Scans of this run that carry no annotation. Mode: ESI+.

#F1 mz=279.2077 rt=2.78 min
(179.0799 10.7)
(188.1082 18.3)
(201.0571 12.9)
(206.1163 20.4)
(207.1127 10.1)
(214.0925 17.5)
(222.8764 12.9)
(235.1405 19.4)
(243.1715 16.1)
(279.2080 100.0)

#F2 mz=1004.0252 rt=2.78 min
(228.1193 13.7)
(233.1463 8.5)
(322.9886 8.9)
(417.8037 9.0)
(524.6262 12.7)
(777.8240 9.2)
(820.2589 9.2)
(943.9941 100.0)
(944.8748 13.4)
(944.9800 11.8)

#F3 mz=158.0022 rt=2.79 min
(95.9746 22.2)
(106.9774 12.0)
(106.9936 27.1)
(116.9735 23.7)
(116.9861 18.5)
(117.0859 18.1)
(120.0184 15.9)
(125.0036 32.4)
(158.0036 100.0)

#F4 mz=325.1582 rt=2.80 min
(123.0556 19.1)
(149.1293 17.1)
(196.1348 14.5)
(209.1609 22.3)
(217.9810 19.7)
(257.0351 16.5)
(323.1450 3.9)
(325.1543 100.0)

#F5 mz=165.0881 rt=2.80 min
(80.9467 16.4)
(143.9928 11.0)
(165.0878 100.0)

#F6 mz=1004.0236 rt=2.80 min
(157.0834 23.6)
(293.1667 16.4)
(304.8980 19.8)
(588.8146 14.2)
(684.7761 17.3)
(708.1678 15.1)
(797.8348 14.6)
(944.0058 100.0)
(944.9290 15.3)
(945.0353 22.5)

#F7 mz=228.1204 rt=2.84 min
(130.9548 9.1)
(145.9283 15.8)
(207.0805 4.0)
(211.1373 5.2)
(228.1180 100.0)

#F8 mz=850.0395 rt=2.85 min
(254.9683 28.9)
(363.8817 17.6)
(439.8420 17.6)
(454.9287 23.6)
(475.5224 27.1)
(553.0049 17.4)
(561.9983 20.8)
(808.0042 100.0)
(809.0214 19.0)
(850.0449 63.9)

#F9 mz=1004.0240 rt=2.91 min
(311.1169 18.2)
(443.2098 17.0)
(449.8869 17.8)
(604.0797 15.8)
(639.2744 18.2)
(828.6492 14.2)
(919.8450 16.8)
(943.9935 100.0)
(945.0092 36.1)
(945.9918 15.4)

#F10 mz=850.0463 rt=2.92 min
(229.9120 16.3)
(248.9116 19.8)
(381.9767 14.9)
(450.0923 19.5)
(672.6089 15.2)
(675.9982 24.1)
(770.0415 21.9)
(808.0060 100.0)
(809.0139 28.5)
(815.3602 19.8)

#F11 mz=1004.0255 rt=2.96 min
(83.0210 24.9)
(225.1223 36.9)
(355.1784 24.3)
(379.7652 20.9)
(555.5392 23.4)
(582.3682 24.9)
(943.9882 100.0)
(944.9070 19.1)
(944.9812 59.1)
(950.0624 19.7)

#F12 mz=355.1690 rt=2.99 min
(213.0019 18.2)
(249.1035 18.6)
(250.1528 23.5)
(275.0068 16.2)
(285.1827 18.0)
(293.1328 88.7)
(294.1312 45.0)
(325.1532 27.5)
(341.2452 19.1)
(355.1731 100.0)

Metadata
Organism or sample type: Homo sapiens
Instrument: maXis
Preparation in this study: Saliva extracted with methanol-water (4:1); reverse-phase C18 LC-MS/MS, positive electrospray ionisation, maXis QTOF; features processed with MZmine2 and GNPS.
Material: saliva
Method: C18 reverse phase, ESI positive, maXis
Extract: methanol-water (4:1)
Dentition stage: Mixed
Clinical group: healthy, caries free
Data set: Children Saliva
Repository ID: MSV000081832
